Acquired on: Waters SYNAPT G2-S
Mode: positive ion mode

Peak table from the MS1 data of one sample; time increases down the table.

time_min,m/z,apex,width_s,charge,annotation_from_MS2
1.41,103.0546,2.9e4,24,1,
1.41,136.0760,1.6e4,29,1,
1.41,310.1276,1.4e4,38,1,
1.41,166.0863,1.3e4,24,-,
1.41,119.0493,1.1e4,29,-,
1.49,153.0408,4.6e4,21,-,
1.49,290.1334,1.4e4,33,1,
1.49,110.0352,1.2e4,29,-,
1.55,426.9893,2.3e4,34,1,
1.55,202.1797,1.8e4,16,-,
1.61,312.1154,2.2e4,24,1,
1.61,424.1001,1.6e4,29,1,
1.69,123.0557,8.6e5,17,1,
1.69,267.0571,6.5e4,29,1,
1.75,248.1485,5.7e4,29,1,
1.75,404.1736,1.6e4,17,-,
1.84,261.1438,8.6e4,26,1,
1.84,240.1014,1.8e4,29,1,
1.84,306.1535,1.5e4,22,1,
1.90,651.1098,1.5e5,29,1,
1.90,673.0874,1.5e4,43,1,
1.90,689.0554,1.1e4,33,1,
1.98,613.1562,1.4e6,29,1,
1.98,657.1193,3.2e4,43,1,
1.98,667.0730,2.6e4,33,1,
2.04,635.1380,5.9e5,33,1,
2.04,484.1143,2.7e5,33,1,
2.04,355.0728,2.1e5,33,1,
2.04,307.0820,1.9e5,29,2,
2.04,130.0501,1.4e5,29,1,
2.04,308.0870,6.8e4,33,1,
2.04,267.1443,6.3e4,17,1,
2.04,298.5687,6.0e4,29,2,
2.04,538.1244,5.6e4,33,1,C18H28N5O10S2+
2.04,275.5660,5.3e4,29,2,
2.04,409.0827,4.8e4,33,1,
2.04,666.0678,3.7e4,33,-,
2.04,359.2022,3.6e4,21,1,
2.04,231.0428,3.2e4,33,1,
2.04,595.1458,2.5e4,33,1,
2.04,269.5661,2.3e4,29,2,
2.04,243.0426,2.1e4,33,1,
2.04,257.0760,1.8e4,33,1,
2.04,326.0548,1.8e4,38,2,
2.04,242.5612,1.7e4,29,2,
2.04,506.0959,1.7e4,33,1,
2.04,235.0200,1.3e4,33,1,
2.04,179.0484,1.1e4,33,-,
2.04,290.0553,1.1e4,33,2,
2.04,177.0327,1.1e4,33,-,
2.04,381.0854,1.1e4,43,1,
2.04,688.0490,1.0e4,43,-,
2.10,679.1005,1.2e4,43,1,
2.24,316.1351,1.2e4,26,1,
2.24,258.1327,1.0e4,33,1,
2.33,280.0916,1.0e4,38,1,
2.38,232.1538,1.4e4,45,1,
2.47,379.1026,2.6e4,29,2,
2.47,370.0974,1.5e4,29,2,
2.47,346.0866,1.2e4,29,2,
2.53,276.1434,4.0e4,41,1,
2.53,775.2077,2.5e4,34,1,
2.53,797.1892,1.5e4,34,-,
2.58,385.1275,1.7e5,16,1,C14H21N6O5S+
2.58,136.0621,1.7e5,16,1,C5H6N5+
2.58,407.1093,9.7e4,16,1,
2.58,250.0742,3.2e4,16,-,
2.58,134.0273,1.9e4,16,-,
2.58,429.0911,1.9e4,16,1,
2.58,284.0803,1.7e4,16,-,
2.58,170.0653,1.7e4,16,-,
2.73,160.0755,2.5e4,17,1,
2.81,313.0507,2.3e4,24,1,
2.87,137.0460,1.1e6,21,1,
2.87,291.0691,1.0e6,21,1,C10H12N4NaO5+
2.87,559.1480,7.0e5,21,1,C20H24N8NaO10+
2.87,159.0277,2.6e5,21,1,
2.87,307.0428,1.4e5,24,1,
2.87,119.0354,2.9e4,21,1,
2.87,654.1819,2.5e4,17,1,
2.87,269.0872,2.4e4,17,1,
2.87,110.0351,2.2e4,21,1,
2.87,356.0790,1.8e4,25,-,
2.87,290.0585,1.4e4,17,-,
2.87,224.0377,1.4e4,17,-,
2.87,590.0773,1.4e4,17,-,
2.87,220.9977,1.3e4,24,1,
2.87,581.1293,1.3e4,17,1,
2.87,262.9854,1.2e4,21,-,
2.87,591.0833,1.1e4,17,-,
2.87,621.1181,1.0e4,17,-,
2.95,152.0567,3.6e4,16,-,C5H6N5O+
2.95,306.0795,1.8e4,16,-,
2.95,574.1587,1.0e4,16,-,
3.01,262.1642,2.1e4,17,1,
3.07,348.0688,1.9e4,16,1,
3.15,314.1827,2.6e4,17,-,
3.15,292.2008,2.5e4,17,-,
3.15,367.1487,2.1e4,17,-,
3.21,120.0810,4.9e5,17,1,C8H10N+
3.21,453.1208,3.9e5,14,-,
3.21,469.0947,7.7e4,14,-,
3.21,103.0546,6.0e4,17,-,
3.21,166.0862,2.1e4,22,-,
3.21,217.1041,1.0e4,26,-,
3.29,588.1071,5.9e4,17,1,
3.29,610.0887,3.2e4,17,1,
3.29,210.0497,2.6e4,22,1,
3.29,632.0698,9.9e3,22,-,
3.35,250.0929,3.8e5,17,1,
3.35,136.0620,1.8e5,17,1,C5H6N5+
3.35,153.0407,1.1e5,12,-,
3.35,417.2434,4.1e4,26,1,
3.44,668.1527,1.4e4,16,-,
3.50,188.0705,2.3e5,17,1,
3.50,146.0603,1.2e5,17,1,
3.50,144.0809,3.5e4,17,1,
3.50,118.0655,3.4e4,17,1,
3.50,401.2125,2.1e4,17,-,
3.50,249.0604,2.0e4,17,-,
3.50,476.2747,1.6e4,17,2,
3.50,227.0786,1.5e4,17,-,
3.50,170.0599,1.5e4,17,-,
3.56,464.0792,2.7e4,16,1,2-[[9-[(2S;3S;4R;5R)-3;4-dihydroxy-5-(phosphonooxymethyl)oxolan-2-yl]purin-6-yl]amino]butanedioic acid; C14H18N5O11P [M+H]+
3.56,412.2461,1.1e4,26,2,
3.64,310.1276,4.3e4,14,-,
3.64,350.1199,1.2e4,14,-,
3.70,404.1598,1.8e5,14,1,
3.70,382.1780,6.3e4,14,-,
3.70,459.1459,5.3e4,14,-,
3.70,130.0500,2.1e4,29,-,
3.78,563.2190,1.4e4,17,-,
3.84,290.1588,3.2e4,9,1,
3.99,250.0929,5.1e5,17,-,
3.99,136.0621,2.5e5,17,1,
4.13,550.1239,1.9e4,17,-,
4.19,404.1599,2.7e5,14,1,
4.19,382.1778,1.2e5,14,1,
4.19,338.1883,6.0e4,14,1,
4.19,232.1539,4.2e4,17,1,
4.19,420.1337,3.6e4,17,1,
4.19,317.0919,1.5e4,26,-,
4.19,185.0979,1.5e4,35,-,
4.19,186.1055,1.1e4,35,-,
4.27,217.1042,2.5e4,17,-,
4.27,229.1541,1.1e4,29,1,
4.27,173.1286,1.0e4,12,-,
4.33,368.0926,4.8e4,14,-,
4.33,252.0720,3.1e4,17,-,C9H10N5O4+
4.33,390.0742,2.6e4,14,-,
4.42,188.0704,6.0e5,16,1,
4.42,146.0601,3.3e5,16,1,
4.42,144.0809,9.6e4,16,-,
4.42,118.0653,8.7e4,16,-,
4.42,249.0605,3.4e4,16,1,
4.42,227.0787,3.3e4,16,-,
4.42,159.0917,1.9e4,16,-,
4.42,824.1081,1.1e4,38,1,
4.42,207.1124,1.0e4,16,-,
4.42,839.0710,1.0e4,47,-,
4.48,786.1598,5.5e4,47,1,
4.48,808.1420,4.1e4,42,1,
4.48,612.2959,1.9e4,12,-,
4.54,664.1681,5.7e5,12,1,
4.54,686.1502,1.7e5,12,1,
4.54,261.1298,3.5e4,12,-,
4.54,348.0688,3.5e4,52,1,C10H15N5O7P+
4.54,437.1501,3.5e4,12,-,
4.54,702.1155,3.4e4,12,-,
4.54,708.1305,3.1e4,16,-,
4.54,283.5998,2.8e4,12,-,
4.54,717.0793,2.8e4,12,-,
4.54,351.5610,2.8e4,12,-,
4.54,130.0499,1.6e4,16,-,
4.62,417.2438,2.0e5,21,-,C17H33N6O6+
4.62,439.0992,3.7e4,52,1,C17H20N4O8P+
4.68,593.0574,3.1e4,17,-,
4.68,592.8068,2.6e4,17,2,
4.68,528.8210,1.5e4,17,-,
4.68,615.3454,1.5e4,17,1,
4.68,410.5658,1.3e4,17,-,
4.83,468.2460,1.0e4,17,-,
4.91,530.2797,1.4e4,25,-,
4.97,304.1744,2.3e5,21,-,
4.97,290.1589,1.5e4,17,-,
4.97,229.1542,1.2e4,21,-,
5.03,675.7723,6.9e4,16,2,
5.03,664.7813,6.4e4,16,2,
5.03,687.7710,2.5e4,25,2,
5.03,207.1125,1.9e4,16,-,
5.12,261.1442,1.6e4,12,-,
5.12,132.1021,1.2e4,12,-,
5.12,246.1697,1.2e4,17,-,
5.18,648.2926,2.6e4,30,1,
5.26,136.0620,1.6e5,22,1,
5.26,298.0959,1.4e5,22,-,
5.32,305.1575,3.9e4,26,1,
5.41,622.3209,2.7e4,16,-,
5.41,622.0700,2.4e4,16,2,
5.41,658.8343,1.1e4,30,2,
5.47,279.6850,1.7e4,26,2,
5.53,480.7743,1.5e4,21,2,
5.53,654.3369,1.1e4,16,-,
5.61,295.0928,1.5e4,16,-,
5.68,246.1692,2.1e4,17,-,
5.76,283.1741,1.9e4,12,-,
5.76,492.1444,1.3e4,17,-,
5.82,494.0149,1.0e4,12,-,
5.90,622.3209,2.5e4,12,-,
5.90,658.8349,1.0e4,16,2,
5.97,786.1598,3.0e4,25,1,
5.97,348.0689,2.2e4,30,1,C10H15N5O7P+
5.97,439.0993,2.2e4,38,1,
5.97,808.1413,1.8e4,21,1,
6.11,435.2037,5.8e4,17,1,
6.11,684.6718,1.4e4,17,-,
6.11,457.1865,1.0e4,17,-,
6.17,727.3724,1.2e4,25,3,
6.26,457.1091,1.2e4,14,-,
6.32,285.0972,2.1e4,56,1,
6.61,433.2453,1.1e4,14,-,
6.75,505.7736,1.1e4,26,2,
6.75,527.7569,1.0e4,12,-,
6.90,377.1442,1.2e5,12,-,
6.90,399.1257,7.0e4,12,-,
6.96,663.0522,1.1e4,21,-,
6.96,663.1957,1.0e4,21,-,
7.02,371.2261,1.5e5,12,-,
7.02,393.2078,1.2e5,12,-,
7.02,777.8780,3.8e4,26,2,
7.02,777.6276,2.3e4,30,2,
7.25,234.1483,3.4e4,17,-,
7.31,605.3058,3.6e4,14,1,
7.31,627.2891,1.4e4,14,-,
7.39,758.9672,7.9e4,21,-,
7.39,758.7663,7.6e4,21,1,
7.39,759.1665,5.8e4,25,-,
7.39,759.3665,3.8e4,42,-,
7.39,758.5654,3.6e4,21,1,
7.46,629.8215,1.1e4,26,2,
7.46,509.2646,1.0e4,16,-,
7.52,683.9179,1.9e4,21,-,
7.52,606.3129,1.0e4,34,2,
7.60,660.9108,2.3e5,30,-,
7.60,679.0612,1.9e5,26,-,
7.60,679.2045,1.7e5,26,-,
7.60,661.0539,1.5e5,26,-,
7.60,678.9181,1.5e5,26,1,
7.60,770.7277,1.3e5,26,-,
7.60,770.8947,1.2e5,30,-,
7.60,792.0704,9.0e4,26,-,
7.60,771.0614,8.4e4,26,-,
7.60,578.4232,8.3e4,23,-,
7.60,660.4811,8.1e4,26,-,
7.60,709.9293,7.6e4,14,-,
7.60,679.4914,7.4e4,26,-,
7.60,791.9029,6.7e4,26,3,
7.60,594.3044,6.7e4,30,-,
7.60,792.4040,6.3e4,26,-,
7.60,594.4298,6.3e4,26,-,
7.60,661.3402,5.8e4,30,-,
7.60,710.2155,5.5e4,26,-,
7.60,678.7751,5.3e4,26,1,
7.60,709.7854,5.1e4,26,-,
7.60,594.1794,4.7e4,26,-,
7.60,594.5555,4.7e4,26,-,
7.60,679.6345,4.2e4,26,-,
7.60,828.0827,3.6e4,26,-,
7.60,710.3586,3.5e4,26,-,
7.60,670.9155,2.8e4,23,-,
7.60,546.7869,2.5e4,26,-,
7.60,827.9148,2.4e4,26,3,
7.60,709.6424,2.3e4,26,-,
7.60,792.7378,2.2e4,30,-,
7.60,642.4752,2.2e4,23,-,
7.60,670.7721,2.1e4,26,-,
7.60,546.9540,2.0e4,23,-,
7.60,637.3092,2.0e4,21,-,
7.60,621.1895,1.9e4,18,-,
7.60,594.0541,1.9e4,23,-,
7.60,666.3293,1.8e4,23,-,
7.60,594.8062,1.8e4,23,-,
7.60,642.6187,1.7e4,26,-,
7.60,659.3346,1.6e4,34,-,
7.60,546.4526,1.5e4,23,-,
7.60,827.7494,1.2e4,39,-,
7.60,619.3170,1.2e4,39,-,
7.60,547.1221,1.1e4,18,-,
7.60,702.3525,1.1e4,39,1,
7.66,621.3124,2.3e4,34,-,
7.66,671.2020,1.9e4,26,-,
7.66,587.3049,1.5e4,26,-,
7.66,551.2862,1.2e4,47,2,
7.75,679.5544,1.2e4,21,-,
7.75,681.2034,1.1e4,30,-,
7.81,660.7676,2.6e5,30,-,
7.81,660.6242,2.0e5,30,1,
7.81,679.3478,1.2e5,26,-,
7.81,770.5603,1.0e5,26,1,
7.81,661.1969,1.0e5,30,-,
7.81,578.2976,9.8e4,26,-,
7.81,578.1719,7.1e4,26,2,
7.81,578.5483,6.3e4,26,-,
7.81,771.2294,4.8e4,26,-,
7.81,770.3924,4.4e4,26,1,
7.81,565.5995,3.2e4,16,3,
7.81,578.0469,3.0e4,23,-,
7.81,546.6195,2.8e4,30,-,
7.81,791.7345,2.7e4,23,-,
7.81,661.4838,2.4e4,30,-,
7.81,594.6803,2.3e4,26,-,
7.81,642.3328,2.3e4,30,-,
7.81,658.8348,2.1e4,26,-,
7.81,578.7986,2.1e4,23,-,
7.81,671.0578,1.9e4,18,-,
7.81,642.1886,1.8e4,23,-,
7.81,646.6207,1.5e4,16,-,
7.81,661.5406,1.3e4,23,-,
7.81,551.4530,1.2e4,23,-,
7.81,646.4774,1.1e4,21,-,
7.81,592.9276,1.1e4,21,-,
7.81,677.3451,1.1e4,30,-,
7.81,681.3474,1.0e4,47,-,
7.96,566.0455,1.5e4,16,-,
7.96,565.7938,1.3e4,21,2,
7.96,646.7650,1.3e4,21,-,
8.02,677.4881,1.2e4,21,-,
8.10,777.8782,2.0e4,33,2,
8.16,758.9654,2.1e5,17,-,
8.16,758.7650,1.9e5,17,-,
8.16,759.1658,1.7e5,17,-,
8.16,759.3657,1.1e5,17,-,
8.16,758.5671,8.0e4,17,1,
8.16,793.3815,1.1e4,34,-,
8.25,793.5764,1.2e4,17,-,
8.45,316.2109,2.9e4,16,-,
8.51,797.4020,1.4e4,25,-,
8.60,619.3343,1.7e4,21,-,
8.74,757.4031,1.2e4,14,-,
8.80,779.3848,1.1e4,17,1,
8.95,273.1664,1.1e4,21,-,
9.09,750.3958,3.1e4,14,-,
9.09,750.7956,2.5e4,14,-,
9.09,750.9956,1.5e4,26,-,
9.51,696.3511,1.3e4,21,-,
9.59,735.4002,2.3e4,22,-,
9.59,580.2956,1.4e4,13,-,
9.66,793.3979,1.2e4,27,-,
9.74,839.4020,4.1e4,35,-,
9.74,808.6444,3.2e4,27,-,
9.74,835.0925,2.7e4,40,-,
9.74,763.0471,2.2e4,27,-,
9.74,835.4628,2.1e4,27,-,
9.74,783.3767,2.1e4,35,-,
9.74,799.3378,1.9e4,36,-,
9.74,729.8713,1.3e4,27,-,
9.74,802.3850,1.1e4,31,-,
9.81,808.8420,3.9e4,31,-,
9.81,835.1994,3.7e4,18,-,
9.81,835.3579,3.5e4,18,-,
9.81,835.4091,3.3e4,40,1,
9.81,835.3056,3.3e4,22,-,
9.81,756.1284,3.1e4,18,-,
9.81,763.3669,2.9e4,18,-,
9.81,799.3818,2.7e4,18,1,
9.81,755.8780,2.6e4,31,2,
9.81,835.0427,2.2e4,22,-,
9.81,832.3999,2.1e4,27,2,
9.81,799.7166,1.9e4,22,-,
9.81,763.4081,1.9e4,40,-,
9.81,730.2190,1.7e4,36,-,
9.81,793.3875,1.6e4,40,-,
9.81,793.5390,1.4e4,18,-,
9.81,841.4038,1.1e4,53,1,
9.89,770.1867,1.1e4,35,3,
9.96,769.4183,5.5e4,13,-,
9.96,756.3562,3.6e4,31,-,
9.96,812.3991,2.5e4,22,-,
9.96,803.1887,1.4e4,22,-,
9.96,783.8743,1.2e4,17,-,
9.96,840.4117,1.2e4,40,-,
9.96,770.6062,1.0e4,35,-,
10.02,746.3797,1.7e5,13,-,
10.02,746.4629,1.7e5,13,-,
10.02,746.2957,1.6e5,13,-,
10.02,814.1403,1.5e5,13,-,
10.02,814.2320,1.4e5,13,-,
10.02,814.0496,1.3e5,13,-,
10.02,746.2126,1.2e5,13,3,
10.02,689.0430,1.1e5,13,-,
10.02,689.1204,1.0e5,13,-,
10.02,814.3231,1.0e5,13,-,
10.02,688.9658,9.9e4,13,-,
10.02,814.4139,8.5e4,13,-,
10.02,688.8891,7.8e4,13,-,
10.02,705.0498,7.6e4,22,-,
10.02,746.1299,7.5e4,13,2,
10.02,769.2359,7.5e4,22,-,
10.02,814.5052,5.7e4,13,-,
10.02,813.8688,5.3e4,22,-,
